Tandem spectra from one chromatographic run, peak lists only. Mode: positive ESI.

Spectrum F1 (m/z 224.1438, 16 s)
{91.0546; 57 | 93.0695; 70 | 93.0788; 22 | 121.0631; 64 | 122.0824; 12 | 165.0577; 100 | 166.0596; 20 | 167.0298; 15 | 183.0177; 13 | 195.0466; 14}

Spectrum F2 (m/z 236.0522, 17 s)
{106.9919; 44 | 125.0004; 100 | 125.0215; 41 | 130.9792; 47 | 158.9713; 29 | 161.1268; 28 | 176.9863; 99 | 193.0280; 69 | 194.9947; 90 | 196.0031; 63}

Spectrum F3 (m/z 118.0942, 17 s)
{70.3172; 16 | 77.2557; 16 | 91.0511; 84 | 98.5209; 100 | 108.5205; 84}

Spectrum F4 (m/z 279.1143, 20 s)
{136.9528; 19 | 148.9899; 28 | 149.0249; 78 | 153.9539; 43 | 158.9723; 15 | 176.9840; 100 | 177.9828; 21 | 178.9988; 39 | 219.0577; 34 | 279.1116; 18}

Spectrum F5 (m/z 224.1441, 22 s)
{77.0365; 14 | 91.0539; 100 | 91.0621; 23 | 92.0735; 18 | 93.0677; 69 | 94.1296; 15 | 121.0631; 91 | 127.9737; 14 | 165.0540; 82 | 177.1406; 12}

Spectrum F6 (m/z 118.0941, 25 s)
{72.0895; 7 | 90.9474; 29 | 105.0405; 44 | 118.0973; 100}

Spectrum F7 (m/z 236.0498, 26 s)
{106.9949; 29 | 125.0027; 100 | 135.9454; 21 | 162.9693; 19 | 168.0075; 15 | 168.9911; 12 | 175.0200; 16 | 176.9866; 61 | 193.9685; 12 | 194.9989; 22}

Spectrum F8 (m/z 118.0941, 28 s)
{73.9720; 11 | 105.0358; 78 | 109.9862; 56 | 118.0967; 100}

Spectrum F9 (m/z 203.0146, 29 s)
{84.9598; 100 | 84.9757; 25 | 118.9416; 25 | 136.9524; 50 | 148.9745; 48 | 154.9852; 42 | 159.9682; 84 | 162.9702; 27 | 177.9729; 25 | 190.9973; 26}

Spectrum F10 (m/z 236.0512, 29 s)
{125.0012; 100 | 125.0100; 28 | 153.9584; 73 | 161.9829; 34 | 162.9657; 38 | 176.9860; 88 | 193.0312; 62 | 195.0017; 41 | 195.0402; 28 | 213.8996; 31}

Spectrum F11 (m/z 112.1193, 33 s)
{76.8955; 52 | 84.0812; 81 | 85.0844; 94 | 87.0028; 52 | 97.0088; 68 | 97.0480; 63 | 98.0489; 100 | 100.0493; 81 | 106.0140; 53 | 109.0538; 53}

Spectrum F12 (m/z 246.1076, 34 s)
{117.0400; 16 | 135.0506; 20 | 136.0533; 8 | 145.0345; 44 | 163.0457; 100 | 164.0446; 7 | 165.0439; 9 | 165.0602; 12 | 186.0615; 8 | 205.0913; 21}

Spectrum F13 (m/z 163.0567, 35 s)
{84.0834; 23 | 84.9574; 45 | 84.9658; 20 | 96.0448; 22 | 114.9587; 25 | 116.0709; 23 | 123.0128; 20 | 135.0519; 100 | 140.0313; 23 | 145.0361; 84}

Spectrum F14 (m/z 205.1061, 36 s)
{84.9585; 14 | 86.9930; 13 | 105.0045; 29 | 135.0491; 37 | 136.0526; 15 | 145.0347; 30 | 146.0402; 12 | 163.0456; 100 | 164.0479; 23 | 165.0600; 25}

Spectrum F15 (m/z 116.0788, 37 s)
{80.0468; 60 | 96.0823; 42 | 97.0777; 100 | 103.9186; 11}

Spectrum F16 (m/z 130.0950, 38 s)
{83.1051; 2 | 84.0802; 100 | 85.0576; 2 | 85.0836; 11 | 111.0952; 2 | 112.1148; 3 | 116.0709; 4 | 117.0443; 2 | 119.0368; 3 | 130.0969; 2}

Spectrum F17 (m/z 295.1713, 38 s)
{116.0704; 78 | 209.0090; 67 | 211.0065; 22 | 211.1096; 21 | 241.1214; 22 | 242.1018; 21 | 259.1280; 100 | 260.1137; 28 | 260.1298; 21 | 277.1391; 51}

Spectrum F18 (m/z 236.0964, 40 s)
{149.0113; 100 | 149.0317; 10 | 151.0107; 11 | 162.0425; 39 | 163.0419; 6 | 164.0406; 4 | 176.0576; 67 | 176.0730; 13 | 177.0632; 9 | 192.0919; 5}

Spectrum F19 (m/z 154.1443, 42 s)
{81.0450; 7 | 82.0528; 5 | 83.0605; 7 | 93.0425; 5 | 95.0603; 100 | 96.0620; 10 | 108.0684; 5 | 110.0712; 36 | 122.0708; 26 | 137.0945; 36}

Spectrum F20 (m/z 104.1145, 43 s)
{86.0625; 35 | 86.1055; 8 | 87.0445; 100 | 87.0970; 6 | 88.0166; 3}

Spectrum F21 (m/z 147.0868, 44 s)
{84.0447; 100 | 85.0290; 3 | 85.0477; 6 | 102.0549; 11 | 130.0503; 13}

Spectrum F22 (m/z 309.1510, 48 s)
{84.0445; 23 | 130.0504; 30 | 208.0608; 46 | 225.0872; 49 | 226.0721; 31 | 256.0810; 27 | 273.1073; 54 | 274.0927; 61 | 291.1196; 22 | 292.1010; 100}

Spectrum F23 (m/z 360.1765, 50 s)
{85.0282; 59 | 97.0284; 16 | 127.0384; 38 | 145.0504; 100 | 163.0607; 59 | 164.0645; 8 | 165.0755; 9 | 180.0864; 9 | 183.0853; 31 | 325.1153; 9}

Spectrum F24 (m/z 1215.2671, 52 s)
{168.0658; 8 | 186.0779; 9 | 204.0870; 100 | 205.0880; 5 | 405.0081; 24 | 608.0895; 8 | 809.0052; 18 | 811.1718; 5 | 1012.0886; 18 | 1013.0953; 7}

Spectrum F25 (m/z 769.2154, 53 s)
{138.0556; 28 | 162.0744; 13 | 168.0659; 31 | 186.0738; 19 | 203.1476; 8 | 204.0883; 100 | 204.1162; 9 | 205.0887; 10 | 608.0842; 30 | 609.0782; 14}

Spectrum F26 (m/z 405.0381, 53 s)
{85.0267; 68 | 97.0281; 100 | 112.0548; 55 | 129.0547; 45 | 163.0593; 32 | 183.0897; 57 | 202.1090; 35 | 344.1044; 60 | 385.1814; 50 | 386.1687; 45}

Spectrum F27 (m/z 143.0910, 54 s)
{84.0804; 5 | 97.0757; 100 | 97.0974; 2 | 98.0803; 12 | 101.0688; 5}

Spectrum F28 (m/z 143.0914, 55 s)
{84.0441; 2 | 84.0792; 2 | 95.0614; 2 | 97.0761; 100 | 98.0809; 5 | 101.0716; 3}

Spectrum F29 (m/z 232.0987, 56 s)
{96.0807; 6 | 127.0319; 7 | 140.0698; 7 | 144.0667; 7 | 158.0822; 6 | 168.0671; 4 | 172.0604; 35 | 186.0768; 100 | 186.1043; 9 | 187.0787; 14}

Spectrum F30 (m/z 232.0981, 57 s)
{84.0433; 5 | 86.0598; 14 | 126.0564; 7 | 127.0327; 7 | 168.0672; 5 | 172.0597; 34 | 173.0638; 5 | 186.0767; 100 | 187.0808; 12 | 215.1058; 4}

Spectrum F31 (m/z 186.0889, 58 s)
{84.9630; 57 | 100.0746; 100 | 118.0667; 60 | 126.0157; 75 | 128.0361; 55 | 133.9737; 60 | 140.0712; 55 | 150.0536; 57 | 161.9684; 94 | 181.9899; 66}

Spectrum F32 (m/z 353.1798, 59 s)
{174.0739; 28 | 174.1017; 23 | 191.1011; 29 | 208.0577; 39 | 236.1484; 35 | 236.1552; 25 | 238.0655; 22 | 269.1179; 38 | 281.1114; 18 | 317.1333; 100}

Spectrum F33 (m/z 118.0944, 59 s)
{99.0093; 97 | 112.9650; 73 | 114.0577; 100}

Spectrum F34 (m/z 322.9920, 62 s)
{151.9759; 43 | 177.9568; 68 | 177.9925; 50 | 203.9723; 59 | 205.9507; 68 | 205.9887; 47 | 206.9559; 35 | 223.9609; 59 | 231.9651; 51 | 277.9718; 100}

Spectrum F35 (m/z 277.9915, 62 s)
{84.0808; 18 | 128.0702; 17 | 149.0232; 39 | 152.1176; 26 | 176.9849; 28 | 216.0813; 45 | 232.1167; 24 | 233.1053; 19 | 242.1022; 72 | 260.1122; 100}

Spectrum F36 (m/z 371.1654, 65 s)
{110.0594; 10 | 111.0527; 6 | 143.0281; 13 | 250.1200; 9 | 268.0752; 18 | 294.1175; 8 | 309.1387; 52 | 310.1408; 11 | 327.1485; 100 | 328.1491; 20}

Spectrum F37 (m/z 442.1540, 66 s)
{97.0280; 39 | 118.0855; 100 | 151.0635; 9 | 213.0162; 5 | 227.0677; 7 | 325.0428; 44 | 379.1464; 8 | 397.1527; 41 | 397.1935; 5 | 398.1580; 7}

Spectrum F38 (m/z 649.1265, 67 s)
{97.0285; 40 | 183.1358; 3 | 213.0153; 12 | 227.0674; 4 | 312.1706; 3 | 325.0439; 100 | 325.1115; 6 | 326.0476; 8 | 327.0486; 5 | 396.9696; 4}

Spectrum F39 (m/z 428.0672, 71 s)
{136.0607; 100 | 137.0495; 8 | 137.0573; 8 | 152.0708; 4 | 176.9959; 5 | 230.1053; 4 | 248.1202; 7 | 330.0599; 7 | 348.0694; 12 | 383.1893; 4}

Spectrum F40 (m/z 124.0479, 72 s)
{78.0323; 78 | 80.0496; 100 | 81.0443; 20 | 81.0539; 22 | 96.0458; 92 | 97.0466; 17 | 99.0047; 17 | 112.0362; 21 | 114.0447; 14 | 120.9788; 14}

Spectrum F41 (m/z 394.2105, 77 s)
{86.0610; 36 | 169.0996; 31 | 208.0567; 33 | 213.0878; 27 | 238.0733; 55 | 310.1397; 100 | 340.1508; 63 | 358.1661; 81 | 376.1499; 23 | 376.1634; 24}

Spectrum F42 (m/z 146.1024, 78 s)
{84.0464; 100 | 86.0715; 23 | 99.0063; 21 | 100.0448; 27 | 103.0544; 25 | 108.9404; 22 | 115.0539; 30 | 128.0759; 35 | 128.1002; 23 | 144.1626; 28}

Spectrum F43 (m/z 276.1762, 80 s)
{84.0433; 18 | 100.0737; 30 | 112.0772; 25 | 129.1026; 100 | 129.1162; 18 | 149.0254; 26 | 176.9832; 75 | 195.1133; 89 | 258.1418; 49 | 259.1256; 26}

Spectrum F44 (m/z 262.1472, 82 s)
{84.0434; 100 | 130.0480; 100 | 136.0406; 96 | 154.0512; 34 | 164.0327; 36 | 182.0452; 44 | 200.0558; 48 | 210.0411; 65 | 216.1220; 33 | 216.1329; 35}

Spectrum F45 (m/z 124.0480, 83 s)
{78.0341; 31 | 78.0469; 9 | 79.0352; 3 | 79.0420; 3 | 80.0498; 100 | 81.0539; 4 | 96.0441; 55 | 97.0481; 2 | 102.8820; 3 | 108.0395; 4}

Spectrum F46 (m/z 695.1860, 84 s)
{136.0620; 42 | 137.0644; 3 | 348.0706; 100 | 348.1273; 3 | 349.0714; 13}

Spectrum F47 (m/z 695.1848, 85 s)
{136.0621; 46 | 136.0848; 3 | 137.0630; 3 | 348.0714; 100 | 348.1255; 3 | 348.1466; 2 | 349.0723; 15 | 350.0719; 3}

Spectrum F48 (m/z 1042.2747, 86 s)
{136.0612; 9 | 348.0710; 100 | 349.0722; 19 | 695.1351; 20 | 696.1346; 8 | 696.1705; 4 | 748.0461; 3}

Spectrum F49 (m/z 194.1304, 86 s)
{77.0366; 28 | 106.0708; 23 | 107.0093; 19 | 107.0537; 53 | 113.0757; 24 | 124.9971; 23 | 135.0449; 100 | 136.0530; 19 | 138.0689; 50 | 164.9442; 27}

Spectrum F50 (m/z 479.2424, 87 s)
{121.0765; 14 | 127.0297; 18 | 186.1063; 44 | 230.0959; 100 | 230.1108; 26 | 267.1801; 16 | 346.1170; 14 | 389.0249; 14 | 435.2183; 17 | 436.0265; 17}

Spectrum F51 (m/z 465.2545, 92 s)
{84.0457; 3 | 87.0452; 5 | 104.0705; 11 | 130.0520; 2 | 170.0812; 8 | 198.0771; 5 | 216.0865; 22 | 233.1137; 100 | 233.1453; 4 | 234.1169; 13}

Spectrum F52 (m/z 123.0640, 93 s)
{78.0341; 12 | 80.0497; 100 | 81.0530; 13 | 96.0447; 32 | 97.0511; 2 | 106.0273; 4}

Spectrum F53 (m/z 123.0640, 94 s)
{78.0332; 14 | 80.0497; 100 | 81.0522; 8 | 96.0442; 27 | 105.0446; 4 | 106.0273; 10}

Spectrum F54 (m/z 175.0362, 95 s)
{87.0071; 13 | 107.0838; 7 | 111.0075; 100 | 111.0332; 15 | 115.0032; 18 | 129.0190; 42 | 136.9473; 7 | 139.0001; 40 | 148.9848; 7 | 161.0123; 7}

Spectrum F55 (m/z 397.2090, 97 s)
{84.0448; 33 | 86.0598; 100 | 130.0493; 33 | 151.0878; 35 | 197.0932; 62 | 197.1037; 36 | 250.1304; 35 | 268.1398; 58 | 379.1733; 42 | 380.1570; 34}

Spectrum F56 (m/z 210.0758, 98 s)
{84.0819; 10 | 87.0043; 5 | 115.0040; 7 | 129.0187; 100 | 130.0236; 5 | 139.0002; 32 | 147.0303; 8 | 157.0131; 52 | 158.0197; 7 | 175.0244; 18}

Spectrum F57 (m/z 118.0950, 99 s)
{72.6052; 60 | 74.0919; 60 | 90.3455; 100}

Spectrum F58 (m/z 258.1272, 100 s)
{84.0439; 100 | 101.0693; 8 | 129.0650; 12 | 130.0483; 37 | 147.0763; 8 | 167.0811; 9 | 176.9832; 11 | 195.0753; 14 | 241.0808; 23 | 242.0784; 8}

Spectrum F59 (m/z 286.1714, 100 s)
{84.0470; 62 | 154.0605; 100 | 175.1234; 67 | 197.0401; 67 | 200.0664; 65 | 206.0191; 63 | 217.1292; 69 | 223.1045; 100 | 227.1100; 79 | 227.1308; 92}

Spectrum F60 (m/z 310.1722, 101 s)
{84.0443; 13 | 92.0492; 14 | 94.0655; 13 | 104.0502; 12 | 121.0762; 100 | 130.0521; 10 | 221.0918; 9 | 232.1058; 38 | 238.1201; 36 | 250.1193; 38}

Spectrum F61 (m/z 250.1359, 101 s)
{104.0498; 46 | 121.0738; 100 | 121.0890; 28 | 122.0723; 28 | 123.0791; 20 | 185.0971; 27 | 187.0877; 31 | 214.0869; 29 | 232.1153; 52 | 233.0892; 29}

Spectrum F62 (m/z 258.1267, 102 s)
{84.0447; 100 | 85.0455; 5 | 129.0675; 9 | 130.0493; 54 | 147.0779; 7 | 159.9698; 3 | 167.0813; 4 | 195.0761; 9 | 223.0747; 6 | 241.0821; 17}

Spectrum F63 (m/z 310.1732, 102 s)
{84.0447; 10 | 94.0650; 20 | 104.0503; 18 | 121.0759; 100 | 159.0921; 12 | 232.1073; 48 | 233.1156; 12 | 238.1180; 23 | 238.1345; 12 | 250.1175; 62}

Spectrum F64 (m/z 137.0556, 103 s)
{91.0526; 8 | 94.0388; 37 | 95.0423; 4 | 95.1035; 4 | 106.0613; 5 | 110.0361; 100 | 110.0448; 23 | 111.0371; 5 | 116.0281; 4 | 119.0337; 50}

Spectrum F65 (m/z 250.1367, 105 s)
{84.0424; 14 | 91.0547; 13 | 104.0507; 26 | 121.0764; 100 | 122.0810; 12 | 130.0512; 14 | 162.0375; 10 | 187.0872; 30 | 232.1088; 50 | 233.0927; 28}

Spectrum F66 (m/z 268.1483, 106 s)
{84.0446; 23 | 94.0655; 77 | 106.0655; 12 | 121.0763; 100 | 122.0601; 33 | 123.0681; 22 | 130.0504; 20 | 232.1078; 49 | 233.0934; 15 | 250.1197; 15}

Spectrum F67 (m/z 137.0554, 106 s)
{92.0501; 20 | 94.0391; 32 | 94.0480; 18 | 101.0441; 21 | 107.0600; 20 | 110.0351; 100 | 119.0344; 62 | 119.0586; 23 | 122.0893; 21 | 125.0262; 19}

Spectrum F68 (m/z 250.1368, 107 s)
{84.0441; 19 | 89.0403; 9 | 104.0494; 12 | 121.0763; 100 | 122.0813; 9 | 130.0495; 11 | 187.0859; 22 | 232.1075; 47 | 233.0923; 21 | 233.1105; 10}

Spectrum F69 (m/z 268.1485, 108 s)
{84.0444; 24 | 94.0653; 73 | 106.0648; 13 | 121.0764; 100 | 122.0600; 30 | 123.0678; 28 | 130.0500; 22 | 232.1089; 47 | 233.0920; 12 | 250.1187; 13}

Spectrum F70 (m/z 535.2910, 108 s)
{94.0654; 15 | 121.0764; 31 | 123.0670; 5 | 130.0504; 5 | 232.1088; 21 | 250.1190; 93 | 251.1219; 10 | 268.1291; 100 | 268.1596; 6 | 269.1320; 10}

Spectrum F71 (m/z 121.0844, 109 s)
{77.0393; 11 | 78.0344; 18 | 91.0544; 100 | 92.0597; 14 | 92.0677; 10 | 94.0673; 10 | 104.0491; 57 | 105.0515; 17 | 106.0724; 11 | 121.0854; 19}

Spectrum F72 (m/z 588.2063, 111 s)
{106.0636; 38 | 290.0428; 38 | 322.0533; 70 | 421.1259; 42 | 433.0955; 42 | 553.1317; 55 | 553.1564; 43 | 570.1583; 100 | 571.1613; 51 | 572.1541; 52}

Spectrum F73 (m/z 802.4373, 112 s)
{121.0745; 7 | 232.1090; 11 | 232.1239; 4 | 250.1182; 100 | 251.1192; 11 | 268.1293; 88 | 268.1555; 4 | 269.1308; 18 | 535.2484; 37 | 536.2543; 11}

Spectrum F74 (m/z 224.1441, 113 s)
{79.0564; 18 | 91.0540; 57 | 93.0699; 94 | 103.0528; 18 | 103.0557; 26 | 119.0483; 26 | 121.0651; 75 | 165.0554; 100 | 166.0566; 18 | 224.1461; 17}

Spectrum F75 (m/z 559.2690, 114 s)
{94.0670; 12 | 121.0773; 24 | 232.1091; 18 | 250.1178; 100 | 251.1194; 13 | 268.1287; 93 | 268.1567; 14 | 268.1772; 8 | 269.1336; 7 | 290.1102; 9}

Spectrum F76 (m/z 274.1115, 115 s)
{84.0476; 43 | 91.0541; 38 | 97.0282; 60 | 130.0499; 100 | 142.0494; 38 | 154.0506; 52 | 176.9852; 92 | 192.0641; 83 | 226.0741; 91 | 238.0697; 89}

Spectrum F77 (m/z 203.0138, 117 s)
{84.9614; 100 | 96.0448; 29 | 132.9922; 27 | 136.9543; 63 | 154.9593; 35 | 154.9802; 27 | 166.9972; 27 | 181.0001; 33 | 184.0599; 38 | 186.9256; 28}

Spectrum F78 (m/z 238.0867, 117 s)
{99.0490; 21 | 102.1009; 27 | 125.0043; 57 | 135.0603; 25 | 138.0315; 23 | 140.0695; 25 | 153.9565; 37 | 176.9855; 100 | 177.9854; 36 | 230.0191; 21}

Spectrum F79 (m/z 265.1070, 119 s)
{94.0667; 100 | 101.0243; 66 | 121.0782; 57 | 121.1044; 41 | 122.0619; 57 | 129.0584; 38 | 165.0740; 29 | 218.1305; 30 | 232.1022; 44 | 250.1199; 53}

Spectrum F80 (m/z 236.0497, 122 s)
{106.9920; 19 | 125.0024; 100 | 125.0142; 21 | 130.0725; 21 | 135.9709; 20 | 152.9991; 50 | 162.9938; 16 | 176.9850; 78 | 190.9615; 16 | 192.0397; 18}

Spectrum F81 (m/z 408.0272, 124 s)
{162.9679; 21 | 179.9733; 43 | 180.9785; 29 | 207.9674; 100 | 225.9775; 72 | 290.9777; 24 | 307.9864; 75 | 308.9866; 47 | 325.9888; 46 | 325.9973; 43}

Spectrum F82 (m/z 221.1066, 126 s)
{91.0548; 28 | 130.0650; 85 | 136.9518; 46 | 148.0736; 30 | 153.9542; 41 | 154.9666; 45 | 158.0596; 100 | 175.0829; 34 | 176.0869; 29 | 202.1031; 28}

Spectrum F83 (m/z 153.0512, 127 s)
{93.0083; 4 | 108.0205; 3 | 110.0354; 100 | 111.0360; 9 | 111.0485; 3 | 128.0475; 17 | 129.0619; 4 | 133.0045; 3 | 136.0128; 18 | 137.0200; 4}

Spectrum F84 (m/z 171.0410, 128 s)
{83.0179; 22 | 85.0760; 9 | 87.0471; 11 | 97.0281; 100 | 98.0324; 10 | 125.0242; 20 | 125.0277; 29 | 128.0465; 9 | 141.0132; 11 | 171.0372; 9}

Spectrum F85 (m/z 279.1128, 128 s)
{135.9459; 28 | 136.9534; 30 | 149.0253; 78 | 150.0797; 30 | 153.9552; 54 | 176.9843; 100 | 178.9995; 37 | 195.0003; 31 | 205.0170; 23 | 219.0561; 43}

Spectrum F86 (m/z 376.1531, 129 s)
{184.0486; 37 | 185.0610; 47 | 202.0570; 19 | 203.0927; 25 | 231.0677; 28 | 247.0786; 100 | 291.1143; 14 | 313.0919; 23 | 332.1379; 31 | 358.1144; 35}

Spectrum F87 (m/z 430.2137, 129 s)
{92.0480; 8 | 130.0673; 15 | 136.0567; 15 | 136.0664; 11 | 137.0716; 49 | 175.0877; 12 | 238.1176; 12 | 248.1037; 9 | 266.1154; 100 | 267.1161; 16}

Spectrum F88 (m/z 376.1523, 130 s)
{158.0706; 61 | 184.0485; 76 | 185.0576; 31 | 203.0973; 19 | 230.0580; 43 | 247.0838; 100 | 313.0949; 35 | 314.1274; 19 | 358.1161; 28 | 359.1096; 29}

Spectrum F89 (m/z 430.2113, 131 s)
{84.0459; 15 | 120.0427; 14 | 136.0640; 25 | 137.0735; 26 | 137.0917; 14 | 175.0870; 25 | 203.0855; 16 | 249.0977; 13 | 266.1149; 100 | 267.1164; 31}

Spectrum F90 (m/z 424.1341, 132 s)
{114.0013; 14 | 156.0106; 21 | 186.0230; 15 | 192.0329; 65 | 214.0180; 24 | 259.0390; 76 | 260.0222; 24 | 277.0487; 35 | 295.0583; 100 | 349.0692; 34}

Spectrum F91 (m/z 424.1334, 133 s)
{156.0117; 20 | 192.0329; 57 | 214.0175; 17 | 259.0393; 57 | 260.0197; 19 | 260.0417; 12 | 277.0483; 36 | 295.0592; 100 | 296.0630; 14 | 349.0701; 33}

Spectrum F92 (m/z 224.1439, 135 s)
{77.0407; 16 | 91.0531; 72 | 93.0680; 14 | 93.0797; 14 | 97.0632; 10 | 103.0677; 17 | 121.0659; 52 | 125.0673; 9 | 165.0539; 100 | 165.0799; 11}

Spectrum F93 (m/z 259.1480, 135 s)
{84.0810; 58 | 85.0837; 5 | 168.1039; 7 | 176.9836; 6 | 177.0013; 5 | 195.1158; 28 | 196.1162; 8 | 213.1237; 100 | 214.1264; 10 | 222.0838; 4}

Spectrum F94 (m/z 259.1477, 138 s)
{84.0811; 66 | 85.0851; 6 | 149.1074; 4 | 168.1018; 4 | 168.1086; 4 | 170.0807; 5 | 195.1122; 26 | 213.1236; 100 | 213.1528; 8 | 214.1272; 14}

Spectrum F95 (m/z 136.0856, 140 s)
{79.0525; 3 | 81.0656; 3 | 89.0398; 3 | 91.0544; 100 | 92.0578; 9 | 107.0503; 28 | 109.0618; 3 | 109.0804; 3 | 118.0652; 5 | 119.0488; 25}

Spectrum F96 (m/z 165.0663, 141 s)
{91.0536; 32 | 95.0492; 77 | 103.0539; 8 | 107.0487; 6 | 119.0498; 90 | 120.0511; 7 | 123.0443; 100 | 123.0580; 13 | 124.0477; 7 | 147.0443; 9}

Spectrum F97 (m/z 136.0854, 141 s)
{91.0545; 100 | 92.0584; 6 | 94.0424; 3 | 107.0506; 19 | 118.0671; 6 | 119.0498; 10 | 119.0685; 3}

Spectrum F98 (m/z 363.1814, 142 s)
{91.0543; 11 | 119.0491; 18 | 123.0442; 26 | 136.0761; 75 | 137.0791; 8 | 147.0425; 12 | 165.0550; 63 | 166.0579; 6 | 182.0814; 100 | 183.0846; 8}

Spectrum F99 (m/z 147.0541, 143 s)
{84.0456; 19 | 85.0235; 29 | 89.0018; 24 | 91.0533; 100 | 92.0501; 19 | 103.0549; 31 | 114.0725; 17 | 119.0493; 94 | 120.0531; 42 | 129.0567; 18}

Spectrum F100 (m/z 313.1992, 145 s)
{86.0970; 13 | 91.0545; 29 | 119.0507; 29 | 123.0444; 31 | 132.1030; 34 | 136.0752; 100 | 136.0977; 11 | 165.0555; 83 | 182.0805; 75 | 183.0870; 9}

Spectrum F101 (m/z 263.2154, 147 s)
{79.0516; 10 | 84.0412; 20 | 86.0975; 57 | 87.1022; 20 | 131.9745; 11 | 132.1012; 100 | 132.9569; 11 | 155.9767; 10 | 158.9728; 14 | 176.9859; 22}

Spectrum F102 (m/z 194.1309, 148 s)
{107.0467; 47 | 135.0434; 100 | 136.0495; 25 | 138.0621; 53 | 139.0550; 22 | 147.1223; 27 | 149.0765; 23 | 149.1176; 28 | 151.0398; 15 | 177.0797; 30}

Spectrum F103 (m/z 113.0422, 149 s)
{88.1115; 4 | 95.0244; 9 | 96.0074; 100 | 96.0359; 5}

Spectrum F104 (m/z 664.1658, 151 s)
{97.0292; 30 | 136.0543; 15 | 136.0631; 77 | 232.0841; 30 | 348.0666; 28 | 428.0330; 78 | 524.0292; 12 | 524.0468; 19 | 525.0710; 11 | 542.0702; 100}

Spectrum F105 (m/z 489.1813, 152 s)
{113.0348; 100 | 114.0375; 11 | 133.0497; 7 | 134.0588; 2 | 137.0728; 2 | 245.0784; 23 | 246.0926; 2}

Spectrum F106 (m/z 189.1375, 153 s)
{84.0422; 60 | 84.0514; 74 | 121.9811; 28 | 130.0487; 100 | 138.0909; 26 | 151.0624; 26 | 155.0889; 29 | 159.0873; 26 | 172.0979; 73 | 181.9550; 26}

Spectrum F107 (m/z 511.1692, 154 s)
{195.0191; 17 | 267.0636; 100 | 342.0651; 17 | 355.9605; 18 | 422.8927; 17 | 437.1014; 30 | 440.1151; 18 | 465.7921; 19 | 477.0829; 17 | 495.0949; 19}

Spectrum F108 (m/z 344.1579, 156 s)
{107.0482; 22 | 148.0796; 54 | 165.0552; 19 | 182.0817; 24 | 255.0210; 19 | 280.1175; 50 | 308.1050; 22 | 308.1199; 22 | 326.1284; 100 | 327.1304; 20}

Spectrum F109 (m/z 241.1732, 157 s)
{84.0445; 85 | 85.0478; 29 | 92.0516; 29 | 106.0630; 27 | 110.0594; 100 | 111.0614; 29 | 130.0481; 27 | 141.9619; 33 | 165.9919; 27 | 221.0870; 55}

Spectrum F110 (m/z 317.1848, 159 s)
{84.0961; 12 | 131.0837; 11 | 137.0736; 16 | 144.0826; 61 | 171.0914; 88 | 172.0977; 100 | 173.1054; 42 | 188.1223; 26 | 218.8696; 11 | 301.1535; 11}

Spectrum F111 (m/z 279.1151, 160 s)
{135.9470; 23 | 148.9885; 17 | 149.0243; 67 | 153.9560; 52 | 158.9742; 16 | 162.9704; 14 | 176.9846; 100 | 179.0029; 43 | 205.0141; 22 | 219.0558; 27}

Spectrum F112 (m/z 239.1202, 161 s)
{84.0446; 59 | 109.0522; 5 | 110.0600; 100 | 111.0652; 7 | 130.0499; 30 | 175.0893; 9 | 176.0727; 5 | 221.0936; 6 | 222.0759; 46 | 223.0798; 6}

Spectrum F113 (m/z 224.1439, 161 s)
{79.0525; 19 | 91.0538; 97 | 93.0684; 31 | 103.0546; 29 | 121.0653; 100 | 165.0503; 52 | 166.0599; 31 | 205.1675; 18 | 222.0694; 23 | 222.0901; 22}

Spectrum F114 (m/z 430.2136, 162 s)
{97.0278; 24 | 122.0596; 37 | 136.0637; 63 | 201.1227; 17 | 256.0871; 20 | 328.1329; 18 | 346.1435; 65 | 348.0676; 17 | 394.1576; 100 | 412.1701; 73}

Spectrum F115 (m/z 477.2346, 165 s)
{84.0438; 8 | 110.0594; 47 | 130.0491; 18 | 193.0970; 11 | 222.0752; 24 | 239.0795; 4 | 239.1034; 100 | 239.1250; 7 | 239.1431; 6 | 240.1068; 7}

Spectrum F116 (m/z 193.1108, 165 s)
{95.0677; 14 | 100.0739; 13 | 107.0491; 58 | 119.9305; 13 | 135.0458; 100 | 135.0711; 13 | 136.9474; 13 | 138.0657; 11 | 138.0819; 12 | 150.0894; 13}

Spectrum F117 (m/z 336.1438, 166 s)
{84.0437; 29 | 116.0481; 52 | 145.0592; 31 | 146.0606; 87 | 161.0723; 77 | 161.0810; 38 | 190.0471; 100 | 207.0758; 79 | 214.9887; 33 | 227.0865; 36}

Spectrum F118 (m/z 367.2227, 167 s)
{84.0800; 100 | 101.1094; 33 | 125.1478; 28 | 129.1007; 88 | 163.0310; 24 | 186.1224; 42 | 226.8932; 57 | 281.0710; 23 | 350.1748; 35 | 353.0437; 25}
